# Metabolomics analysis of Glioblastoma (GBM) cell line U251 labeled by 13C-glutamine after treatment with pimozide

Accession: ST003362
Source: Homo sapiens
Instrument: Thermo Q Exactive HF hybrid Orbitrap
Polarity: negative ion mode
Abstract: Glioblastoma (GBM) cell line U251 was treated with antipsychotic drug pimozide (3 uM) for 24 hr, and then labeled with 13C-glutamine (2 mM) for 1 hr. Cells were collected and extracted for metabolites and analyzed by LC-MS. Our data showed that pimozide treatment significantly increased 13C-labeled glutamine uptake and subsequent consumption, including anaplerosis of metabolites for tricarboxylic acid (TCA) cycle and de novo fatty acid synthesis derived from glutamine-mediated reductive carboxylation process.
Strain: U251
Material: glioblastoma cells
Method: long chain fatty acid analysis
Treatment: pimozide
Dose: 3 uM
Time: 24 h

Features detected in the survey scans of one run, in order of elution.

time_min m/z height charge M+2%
18.70 689.498 6.0e4 - -
18.70 688.495 1.4e5 - -
18.72 367.359 2.1e5 1 -
18.74 551.479 1.7e5 1 21
18.74 569.499 2.1e5 1 14
18.75 558.493 7.6e4 - -
18.75 598.506 5.9e4 1 -
18.78 736.552 1.0e5 1 -
18.79 391.359 3.1e5 1 6
18.79 490.281 1.5e5 - -
18.85 788.527 2.7e5 1 18
18.85 650.278 7.0e4 - -
18.86 664.294 7.2e4 1 -
18.87 439.380 6.5e4 - -
18.87 738.510 3.7e5 1 13
18.88 764.532 5.8e4 1 -
18.91 714.511 2.9e5 1 12
18.93 577.496 2.7e5 1 14
18.93 553.495 8.3e4 1 -
18.94 624.524 6.2e4 1 -
18.95 556.496 9.2e4 1 -
18.97 353.343 3.0e5 1 -
19.01 654.254 6.9e4 1 -
19.07 791.560 7.6e4 1 -
19.07 608.247 1.6e5 1 8
19.07 379.359 9.2e4 1 -
19.08 790.557 1.6e5 - -
19.11 762.570 1.4e5 - -
19.11 776.587 6.8e4 1 -
19.11 381.375 1.2e5 - -
19.11 763.573 6.4e4 - -
19.14 740.526 9.3e4 1 -
19.16 594.512 7.8e4 1 25
19.16 580.496 1.2e5 1 -
19.17 568.496 2.4e5 1 11
19.17 582.511 1.7e5 1 -
19.19 788.587 7.9e4 1 -
19.21 277.181 9.1e4 1 -
19.26 778.564 3.8e5 1 14
19.26 793.584 9.6e4 1 -
